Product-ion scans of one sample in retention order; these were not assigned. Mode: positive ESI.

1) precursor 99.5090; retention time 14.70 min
{"mass_to_charge": [98.002, 97.004, 93.964, 92.951, 89.000, 88.004, 86.997, 75.924],
 "i": [12, 100, 7, 8, 10, 17, 31, 7]}

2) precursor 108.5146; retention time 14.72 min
{"mass_to_charge": [101.009, 100.013, 99.944, 99.009, 98.010, 96.006, 95.007, 87.029, 87.000, 86.000],
 "i": [9, 8, 16, 8, 12, 75, 21, 8, 100, 18]}

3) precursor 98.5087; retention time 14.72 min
{"mass_to_charge": [97.007, 96.006, 95.982, 95.007, 93.130, 88.001, 87.125, 87.000, 77.994, 77.979],
 "i": [30, 73, 8, 6, 5, 6, 8, 100, 13, 7]}

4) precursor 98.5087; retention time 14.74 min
{"mass_to_charge": [97.006, 96.007, 95.004, 90.944, 88.000, 87.001, 77.998],
 "i": [33, 95, 4, 10, 13, 100, 6]}

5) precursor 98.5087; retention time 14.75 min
{"mass_to_charge": [97.005, 96.006, 88.001, 87.000],
 "i": [16, 100, 8, 57]}

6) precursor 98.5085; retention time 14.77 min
{"mass_to_charge": [97.006, 96.005, 90.948, 88.003, 87.000, 77.994],
 "i": [18, 99, 4, 4, 100, 14]}

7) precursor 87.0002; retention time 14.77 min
{"mass_to_charge": [85.001, 84.954, 84.009],
 "i": [92, 84, 100]}

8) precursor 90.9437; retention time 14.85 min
{"mass_to_charge": [90.942, 88.997, 88.019, 88.000, 87.000, 86.014, 78.994],
 "i": [10, 14, 38, 26, 100, 24, 15]}

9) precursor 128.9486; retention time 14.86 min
{"mass_to_charge": [128.947, 118.961, 111.967, 108.955, 97.004, 89.938, 88.963, 80.982],
 "i": [100, 7, 8, 7, 11, 12, 9, 12]}

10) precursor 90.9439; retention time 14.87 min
{"mass_to_charge": [90.944, 88.019, 88.001, 86.999, 79.991],
 "i": [11, 38, 81, 100, 19]}

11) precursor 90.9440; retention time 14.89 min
{"mass_to_charge": [90.944, 88.994, 88.019, 88.000, 87.001],
 "i": [22, 7, 7, 35, 100]}

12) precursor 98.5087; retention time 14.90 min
{"mass_to_charge": [97.005, 96.006, 95.009, 90.944, 88.002, 87.000, 86.001, 77.995],
 "i": [4, 92, 3, 6, 4, 100, 3, 3]}

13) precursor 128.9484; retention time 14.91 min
{"mass_to_charge": [128.948, 108.955, 107.949, 102.944, 99.945],
 "i": [100, 14, 6, 10, 6]}

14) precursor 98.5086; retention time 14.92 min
{"mass_to_charge": [96.006, 95.011, 90.945, 87.000],
 "i": [74, 4, 4, 100]}

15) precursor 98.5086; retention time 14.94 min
{"mass_to_charge": [97.008, 96.006, 90.944, 87.000, 86.003, 77.995],
 "i": [3, 65, 5, 100, 5, 9]}

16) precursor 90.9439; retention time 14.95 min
{"mass_to_charge": [90.944, 88.021, 88.001, 87.000],
 "i": [36, 16, 79, 100]}

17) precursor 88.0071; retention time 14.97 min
{"mass_to_charge": [86.005],
 "i": [100]}

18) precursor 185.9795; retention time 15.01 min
{"mass_to_charge": [181.951, 163.937, 161.988, 160.972, 159.967, 148.959, 135.941, 128.946, 105.932, 100.944],
 "i": [69, 100, 15, 18, 15, 18, 22, 29, 25, 25]}

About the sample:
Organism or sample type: Citrus sinensis
Instrument: maXis 4G
Study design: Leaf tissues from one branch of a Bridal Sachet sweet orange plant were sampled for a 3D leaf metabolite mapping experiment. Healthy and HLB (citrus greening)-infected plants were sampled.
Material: leaf
Extract: ethanol (100%)
Data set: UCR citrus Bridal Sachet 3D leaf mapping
